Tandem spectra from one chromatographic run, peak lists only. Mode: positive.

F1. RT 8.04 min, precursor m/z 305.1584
{"mz_array": [107.053, 108.962, 137.107, 176.111, 184.896, 187.794, 188.083, 192.115, 197.094, 203.129, 228.169, 232.135, 235.138, 238.086, 253.033, 288.132, 300.864, 303.245, 305.157],
 "intensity_array": [22, 16, 15, 17, 20, 2, 16, 13, 13, 16, 4, 15, 2, 17, 22, 14, 12, 13, 100]}

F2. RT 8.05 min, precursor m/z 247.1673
{"mz_array": [107.966, 123.925, 124.085, 124.165, 148.097, 172.095, 173.095, 185.131, 186.109, 186.182, 194.132, 201.102, 203.138, 204.082, 206.204, 206.264, 212.144, 217.122, 218.096, 218.137, 223.999],
 "intensity_array": [41, 51, 36, 29, 44, 50, 9, 54, 46, 10, 38, 34, 45, 37, 44, 33, 100, 40, 39, 40, 40]}

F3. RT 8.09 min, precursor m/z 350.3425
{"mz_array": [126.097, 133.079, 140.100, 161.095, 168.994, 170.191, 196.202, 205.995, 212.208, 218.922, 226.185, 235.092, 241.769, 288.334, 290.147, 322.051, 322.318, 323.029, 333.166, 333.295, 348.163, 348.189, 348.323, 348.349, 348.382, 350.345],
 "intensity_array": [28, 12, 15, 24, 35, 23, 25, 24, 39, 8, 3, 35, 3, 33, 26, 5, 24, 3, 33, 29, 21, 18, 28, 15, 15, 100]}

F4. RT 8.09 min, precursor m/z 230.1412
{"mz_array": [87.045, 103.963, 104.081, 167.005, 170.069, 172.099, 172.118, 177.110, 184.885, 187.130, 188.113, 189.115, 190.103, 190.899, 195.136, 214.042, 230.141],
 "intensity_array": [31, 38, 72, 68, 54, 100, 58, 60, 90, 44, 32, 41, 43, 37, 40, 34, 77]}

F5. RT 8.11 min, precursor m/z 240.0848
{"mz_array": [83.083, 95.087, 97.101, 100.074, 101.069, 109.106, 123.116, 158.078, 163.077, 164.081, 172.095, 179.211, 186.160, 213.118, 221.092, 222.048, 240.081],
 "intensity_array": [42, 43, 54, 22, 40, 45, 46, 40, 37, 46, 100, 56, 15, 24, 34, 27, 30]}

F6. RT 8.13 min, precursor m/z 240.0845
{"mz_array": [81.070, 86.105, 87.049, 95.049, 99.117, 109.099, 130.064, 158.080, 164.071, 172.096, 173.095, 174.093, 177.062, 184.083, 240.086],
 "intensity_array": [33, 22, 33, 27, 26, 26, 25, 41, 23, 50, 22, 28, 29, 19, 100]}

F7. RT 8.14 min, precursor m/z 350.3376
{"mz_array": [136.972, 151.100, 163.148, 183.150, 194.080, 212.084, 240.146, 256.262, 265.154, 273.178, 289.182, 291.191, 293.152, 294.136, 297.151, 303.318, 304.250, 315.187, 321.316, 333.208, 333.311, 335.260, 348.293],
 "intensity_array": [59, 32, 76, 69, 100, 46, 65, 73, 77, 65, 32, 59, 44, 45, 66, 77, 41, 58, 70, 52, 49, 56, 39]}

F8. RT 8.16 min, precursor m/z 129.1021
{"mz_array": [101.029, 111.041, 129.104],
 "intensity_array": [17, 26, 100]}

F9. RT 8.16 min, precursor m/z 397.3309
{"mz_array": [83.086, 87.054, 133.086, 134.072, 159.117, 167.077, 175.110, 182.154, 198.184, 213.026, 218.169, 224.082, 229.143, 230.143, 254.096, 257.154, 295.300, 317.160, 333.163, 337.102, 337.136, 338.116, 356.203, 366.102, 378.315, 378.361, 395.245, 395.392],
 "intensity_array": [100, 62, 60, 44, 51, 56, 50, 45, 64, 52, 61, 52, 50, 66, 54, 61, 49, 45, 51, 58, 91, 60, 51, 51, 75, 45, 83, 47]}

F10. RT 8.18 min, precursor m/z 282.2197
{"mz_array": [82.051, 99.123, 118.972, 119.971, 121.102, 141.161, 149.137, 175.987, 186.111, 210.062, 211.181, 224.076, 226.152, 240.963, 241.253, 243.103, 245.222, 247.237, 248.270, 255.156, 264.168, 265.245, 265.280, 266.253, 282.224],
 "intensity_array": [3, 34, 28, 17, 27, 19, 34, 24, 16, 26, 30, 26, 24, 11, 18, 26, 28, 14, 9, 21, 24, 27, 24, 13, 100]}

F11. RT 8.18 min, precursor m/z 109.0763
{"mz_array": [98.511, 99.508, 103.411, 109.075],
 "intensity_array": [46, 46, 50, 100]}

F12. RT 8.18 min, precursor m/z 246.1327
{"mz_array": [88.077, 95.087, 101.063, 107.969, 124.087, 124.105, 154.013, 154.082, 160.115, 162.904, 163.056, 165.112, 172.100, 172.125, 173.019, 175.112, 176.079, 186.081, 186.091, 186.104, 186.113, 187.203, 189.060, 212.141, 229.146],
 "intensity_array": [53, 51, 44, 53, 100, 94, 9, 43, 58, 47, 28, 52, 40, 61, 64, 44, 55, 55, 39, 28, 51, 23, 37, 52, 43]}

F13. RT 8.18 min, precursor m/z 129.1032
{"mz_array": [111.115, 112.043],
 "intensity_array": [100, 95]}

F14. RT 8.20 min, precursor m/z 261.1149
{"mz_array": [101.059, 113.998, 122.870, 161.067, 162.907, 163.069, 220.183, 227.056, 233.136, 245.101],
 "intensity_array": [83, 51, 59, 59, 100, 52, 73, 48, 18, 73]}

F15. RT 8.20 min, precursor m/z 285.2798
{"mz_array": [86.878, 90.976, 158.965, 165.099, 181.162, 190.120, 191.188, 200.151, 220.871, 225.110, 225.161, 228.893, 247.244, 251.911, 261.898, 261.920, 268.161, 269.001, 281.899],
 "intensity_array": [6, 100, 52, 20, 28, 6, 55, 56, 62, 58, 74, 61, 55, 66, 61, 16, 32, 31, 27]}

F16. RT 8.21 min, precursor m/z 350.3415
{"mz_array": [109.104, 109.118, 137.135, 186.109, 196.174, 208.112, 223.086, 225.194, 228.142, 274.998, 285.707, 308.338, 308.820, 309.163, 321.309, 331.296, 333.214, 333.322, 335.285, 342.959, 350.342],
 "intensity_array": [28, 12, 21, 27, 35, 13, 34, 26, 10, 21, 3, 26, 20, 27, 22, 15, 33, 17, 12, 22, 100]}

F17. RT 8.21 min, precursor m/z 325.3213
{"mz_array": [85.099, 90.978, 95.088, 97.101, 99.078, 126.075, 131.109, 213.191, 225.113, 225.137, 235.101, 239.149, 247.256, 264.142, 281.268, 282.320, 284.167, 285.276, 286.158, 289.189, 291.001, 303.290, 306.122, 308.304, 309.236, 323.118, 323.168, 325.321],
 "intensity_array": [39, 59, 40, 62, 43, 45, 52, 38, 38, 41, 36, 50, 36, 50, 39, 33, 36, 70, 51, 46, 36, 59, 53, 37, 46, 38, 65, 100]}

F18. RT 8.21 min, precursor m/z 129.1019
{"mz_array": [102.068, 129.103],
 "intensity_array": [44, 100]}

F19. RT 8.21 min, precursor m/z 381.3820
{"mz_array": [107.979, 117.056, 186.125, 207.207, 209.077, 211.184, 214.910, 225.101, 258.860, 266.282, 268.126, 269.119, 297.278, 302.135, 303.321, 319.220, 321.184, 321.298, 333.282, 338.342, 346.788, 363.316, 367.355, 371.816, 379.104, 379.205, 379.321, 381.385],
 "intensity_array": [36, 32, 37, 27, 31, 35, 48, 31, 35, 35, 45, 46, 50, 25, 56, 59, 26, 43, 48, 100, 30, 33, 25, 44, 30, 35, 41, 66]}

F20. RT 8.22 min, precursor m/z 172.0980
{"mz_array": [87.044, 103.049, 111.092, 114.091, 130.057, 155.083, 172.095],
 "intensity_array": [56, 41, 40, 41, 37, 42, 100]}

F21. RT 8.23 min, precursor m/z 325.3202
{"mz_array": [82.945, 87.047, 94.065, 104.089, 108.078, 123.117, 131.091, 145.959, 163.148, 167.110, 181.944, 184.896, 194.077, 196.076, 210.191, 210.229, 215.216, 251.911, 265.180, 266.133, 267.123, 267.263, 268.121, 282.149, 285.180, 285.279, 286.289, 325.320],
 "intensity_array": [61, 54, 56, 55, 46, 49, 38, 36, 39, 45, 45, 65, 48, 45, 44, 42, 52, 59, 47, 47, 46, 51, 49, 71, 64, 40, 83, 100]}

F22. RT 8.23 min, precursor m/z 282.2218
{"mz_array": [80.949, 83.086, 95.084, 101.059, 125.095, 133.077, 139.109, 153.123, 158.083, 158.867, 181.189, 186.111, 186.899, 197.119, 200.128, 209.198, 223.113, 223.157, 235.977, 239.029, 240.266, 253.131, 265.255, 273.112, 282.223],
 "intensity_array": [21, 29, 26, 16, 17, 32, 20, 18, 22, 2, 21, 21, 20, 16, 19, 17, 16, 15, 14, 18, 17, 17, 22, 25, 100]}

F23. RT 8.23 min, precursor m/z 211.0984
{"mz_array": [130.086, 137.032, 149.059, 151.071, 169.095, 170.089, 171.071, 191.903, 193.131, 195.125],
 "intensity_array": [100, 38, 44, 58, 68, 36, 69, 83, 60, 62]}

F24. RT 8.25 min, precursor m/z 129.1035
{"mz_array": [84.048, 129.102],
 "intensity_array": [33, 100]}

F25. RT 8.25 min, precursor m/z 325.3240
{"mz_array": [101.097, 109.104, 111.077, 123.077, 123.112, 155.177, 163.061, 187.168, 190.128, 195.181, 212.124, 215.891, 222.110, 225.104, 228.070, 254.283, 261.943, 266.211, 267.110, 267.276, 268.109, 268.157, 278.136, 282.133, 285.279, 286.306, 288.287, 303.290],
 "intensity_array": [43, 66, 48, 39, 59, 41, 38, 36, 59, 76, 55, 53, 46, 59, 36, 47, 56, 60, 57, 40, 57, 44, 44, 64, 100, 46, 42, 98]}

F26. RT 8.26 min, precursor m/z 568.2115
{"mz_array": [172.092, 201.145, 215.088, 228.115, 232.060, 254.103, 254.157, 271.240, 278.833, 283.832, 293.165, 316.728, 337.104, 338.115, 339.122, 339.185, 364.894, 369.190, 379.360, 381.388, 383.172, 401.275, 414.919, 551.532, 553.462, 565.411, 565.619, 566.196],
 "intensity_array": [45, 22, 23, 27, 45, 71, 34, 32, 29, 26, 36, 51, 100, 38, 42, 23, 40, 27, 25, 32, 22, 28, 27, 23, 32, 28, 26, 23]}

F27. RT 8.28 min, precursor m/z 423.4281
{"mz_array": [80.945, 98.095, 100.016, 154.060, 169.100, 177.096, 184.888, 186.117, 195.178, 208.170, 212.090, 221.211, 227.203, 246.101, 254.090, 261.853, 281.125, 285.812, 288.997, 313.179, 349.173, 350.343, 357.191, 363.179, 363.240, 377.272, 377.322, 395.265],
 "intensity_array": [54, 72, 62, 96, 76, 73, 73, 100, 55, 62, 59, 73, 76, 56, 59, 66, 55, 76, 62, 54, 54, 87, 54, 97, 54, 76, 73, 54]}

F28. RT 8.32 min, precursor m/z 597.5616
{"mz_array": [109.097, 114.081, 117.039, 141.065, 162.904, 165.112, 207.119, 212.075, 217.193, 247.188, 292.074, 296.254, 296.306, 313.112, 315.194, 329.259, 337.108, 365.142, 365.171, 366.137, 371.226, 410.242, 481.299, 579.565, 580.570, 581.529, 595.286, 597.565],
 "intensity_array": [8, 9, 7, 8, 7, 8, 7, 7, 10, 10, 7, 7, 7, 6, 7, 13, 8, 9, 10, 11, 6, 7, 8, 8, 10, 7, 7, 100]}

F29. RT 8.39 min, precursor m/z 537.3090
{"mz_array": [152.082, 161.120, 173.079, 175.102, 193.120, 196.073, 214.037, 215.050, 225.164, 231.212, 240.093, 243.128, 264.261, 278.773, 295.116, 298.156, 305.176, 322.172, 330.237, 365.809, 376.770, 477.268, 483.219, 502.868, 535.332, 535.365, 535.428, 537.313],
 "intensity_array": [12, 11, 14, 9, 13, 11, 12, 10, 11, 11, 11, 10, 11, 12, 13, 11, 11, 9, 12, 10, 9, 10, 9, 12, 10, 9, 14, 100]}

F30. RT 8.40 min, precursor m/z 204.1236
{"mz_array": [87.043, 89.080, 89.998, 102.060, 123.059, 137.983, 142.053, 144.106, 146.057, 148.100, 162.139, 162.906, 163.094, 164.086, 183.121, 186.111, 194.066, 204.121],
 "intensity_array": [48, 31, 68, 47, 36, 30, 55, 47, 35, 43, 57, 46, 44, 35, 74, 61, 5, 100]}

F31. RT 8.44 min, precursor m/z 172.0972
{"mz_array": [87.046, 172.097],
 "intensity_array": [100, 68]}

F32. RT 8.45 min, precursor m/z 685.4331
{"mz_array": [129.098, 168.156, 181.127, 193.225, 219.140, 223.074, 233.176, 254.103, 263.238, 264.245, 299.257, 307.969, 313.196, 337.101, 354.292, 357.338, 359.023, 415.239, 466.386, 475.372, 540.818, 562.385, 568.190, 611.421, 621.437, 656.253, 683.509, 685.437],
 "intensity_array": [31, 26, 31, 32, 25, 27, 29, 32, 31, 34, 31, 27, 33, 36, 25, 39, 25, 31, 32, 32, 26, 40, 27, 25, 40, 26, 36, 100]}

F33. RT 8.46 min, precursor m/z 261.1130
{"mz_array": [101.059, 164.104, 172.092, 178.055, 185.109, 200.869, 204.037, 218.143, 218.175, 226.134, 245.132],
 "intensity_array": [48, 59, 82, 48, 52, 42, 38, 74, 100, 53, 77]}

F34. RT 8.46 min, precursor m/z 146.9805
{"mz_array": [105.955, 107.049, 123.966, 131.960, 133.963, 146.980],
 "intensity_array": [57, 25, 100, 21, 57, 44]}

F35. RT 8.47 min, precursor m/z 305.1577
{"mz_array": [82.941, 122.106, 131.084, 155.118, 169.075, 184.893, 185.120, 208.127, 230.128, 233.179, 245.147, 261.100, 263.154, 263.240, 265.206, 270.886, 272.098, 275.094, 285.280, 289.253, 303.176, 305.156],
 "intensity_array": [26, 71, 66, 51, 44, 59, 40, 44, 27, 76, 55, 40, 55, 61, 61, 41, 43, 40, 58, 50, 71, 100]}

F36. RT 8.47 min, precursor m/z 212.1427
{"mz_array": [80.929, 81.069, 94.057, 111.056, 120.085, 130.080, 135.114, 170.100, 170.196, 209.106, 212.146],
 "intensity_array": [30, 28, 32, 27, 32, 37, 32, 32, 34, 32, 100]}

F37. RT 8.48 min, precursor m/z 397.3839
{"mz_array": [95.084, 109.097, 121.102, 123.117, 133.102, 135.121, 147.117, 149.127, 161.131, 163.145, 165.168, 169.131, 182.121, 183.035, 187.149, 199.030, 215.178, 247.250, 254.102, 258.230, 261.258, 264.190, 271.102, 295.037, 302.287, 367.214, 395.328, 397.386],
 "intensity_array": [22, 28, 27, 35, 28, 35, 31, 21, 19, 20, 22, 24, 18, 23, 21, 22, 18, 22, 50, 23, 22, 19, 23, 20, 21, 20, 24, 100]}

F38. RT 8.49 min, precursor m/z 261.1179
{"mz_array": [112.114, 125.066, 134.159, 172.092, 174.999, 178.061, 179.084, 186.114, 188.110, 197.007, 217.102, 220.156, 220.800, 227.170, 229.917, 238.896, 244.118, 244.211, 246.123, 247.209],
 "intensity_array": [68, 74, 42, 85, 65, 58, 69, 92, 58, 84, 100, 77, 63, 71, 82, 84, 42, 84, 89, 8]}

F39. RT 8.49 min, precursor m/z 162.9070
{"mz_array": [101.974, 105.034, 116.972, 121.082, 122.083, 123.079, 127.975, 135.068, 145.076],
 "intensity_array": [57, 57, 54, 54, 55, 100, 72, 37, 48]}

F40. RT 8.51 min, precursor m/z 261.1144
{"mz_array": [101.063, 112.855, 133.102, 136.073, 176.100, 184.096, 186.109, 189.110, 202.096, 202.119, 202.897, 217.069, 225.143],
 "intensity_array": [99, 69, 100, 58, 96, 54, 79, 55, 48, 67, 16, 55, 94]}

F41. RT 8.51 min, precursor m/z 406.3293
{"mz_array": [93.893, 135.116, 149.135, 177.107, 181.165, 203.030, 212.860, 224.091, 235.092, 239.161, 240.121, 250.175, 257.043, 266.185, 268.118, 291.089, 320.280, 337.104, 339.170, 358.756, 361.741, 361.816, 367.107, 367.134, 377.171, 387.199, 389.307, 406.333],
 "intensity_array": [25, 25, 23, 55, 41, 35, 37, 25, 31, 35, 60, 38, 43, 20, 29, 19, 26, 28, 38, 35, 23, 26, 56, 32, 23, 32, 42, 100]}

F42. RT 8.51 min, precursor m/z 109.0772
{"mz_array": [86.628, 109.076],
 "intensity_array": [14, 100]}

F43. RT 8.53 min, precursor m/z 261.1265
{"mz_array": [80.945, 111.092, 112.079, 115.111, 120.956, 125.066, 151.108, 160.090, 169.095, 181.103, 184.104, 191.089, 204.136, 208.035, 209.152, 220.106, 234.145, 243.113, 261.130],
 "intensity_array": [9, 11, 11, 7, 7, 13, 5, 6, 7, 8, 8, 13, 5, 12, 8, 8, 6, 2, 100]}

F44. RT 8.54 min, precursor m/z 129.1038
{"mz_array": [87.091, 112.037, 117.847, 129.101],
 "intensity_array": [48, 19, 33, 100]}

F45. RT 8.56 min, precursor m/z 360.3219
{"mz_array": [80.951, 96.923, 133.998, 136.983, 145.100, 163.077, 164.086, 173.113, 184.890, 184.977, 188.042, 190.907, 218.119, 224.076, 226.951, 240.081, 241.998, 249.114, 266.123, 272.079, 275.879, 317.238, 318.156, 324.897, 339.236, 358.293],
 "intensity_array": [55, 37, 44, 48, 54, 100, 46, 54, 44, 39, 20, 8, 37, 32, 46, 33, 40, 48, 41, 56, 18, 36, 16, 21, 46, 9]}

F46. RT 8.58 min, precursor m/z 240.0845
{"mz_array": [108.078, 142.160, 155.004, 158.098, 163.072, 172.095, 173.098, 180.061, 186.225, 199.055, 200.083, 226.066, 240.087],
 "intensity_array": [27, 34, 3, 7, 31, 100, 71, 28, 32, 47, 35, 22, 98]}

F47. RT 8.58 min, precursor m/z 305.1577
{"mz_array": [99.982, 107.968, 147.042, 149.903, 157.182, 162.907, 178.071, 184.885, 185.892, 187.241, 213.089, 216.183, 236.934, 246.216, 251.107, 262.838, 264.827, 269.233, 270.870, 285.731, 286.168, 289.172, 300.726, 303.145, 305.158],
 "intensity_array": [2, 22, 17, 7, 22, 13, 12, 18, 17, 13, 19, 15, 15, 14, 18, 13, 18, 21, 24, 6, 11, 20, 10, 9, 100]}

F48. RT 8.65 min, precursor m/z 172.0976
{"mz_array": [87.043, 114.093, 172.099],
 "intensity_array": [44, 50, 100]}

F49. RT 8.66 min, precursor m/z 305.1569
{"mz_array": [107.970, 151.115, 167.043, 186.106, 186.129, 189.123, 220.070, 225.149, 227.047, 238.080, 241.173, 244.071, 244.102, 249.132, 261.209, 284.992, 286.211, 289.148, 289.734, 303.140, 303.186, 305.159],
 "intensity_array": [25, 17, 27, 20, 22, 20, 18, 18, 16, 20, 15, 25, 37, 15, 19, 3, 20, 14, 18, 28, 22, 100]}

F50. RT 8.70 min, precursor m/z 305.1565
{"mz_array": [107.968, 138.907, 140.934, 155.053, 168.065, 190.905, 200.103, 219.136, 238.086, 242.094, 243.109, 246.232, 252.129, 265.135, 278.166, 289.098, 290.143, 302.670, 303.132, 303.227, 305.160],
 "intensity_array": [12, 11, 11, 13, 12, 11, 10, 19, 13, 8, 13, 21, 14, 9, 14, 26, 15, 11, 9, 14, 100]}

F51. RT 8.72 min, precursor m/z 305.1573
{"mz_array": [80.949, 123.117, 123.163, 136.073, 139.039, 155.080, 160.986, 165.004, 184.836, 200.089, 213.089, 220.856, 246.275, 262.171, 274.096, 289.125, 289.148, 303.148, 303.179, 303.304, 305.157],
 "intensity_array": [8, 13, 14, 16, 15, 12, 11, 15, 1, 16, 14, 12, 21, 9, 9, 12, 8, 13, 8, 13, 100]}

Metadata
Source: Homo sapiens
Acquired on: maXis (Bruker Daltonics maXis series)
Preparation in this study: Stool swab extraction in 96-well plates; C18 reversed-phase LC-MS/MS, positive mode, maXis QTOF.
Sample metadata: material: human stool
Study: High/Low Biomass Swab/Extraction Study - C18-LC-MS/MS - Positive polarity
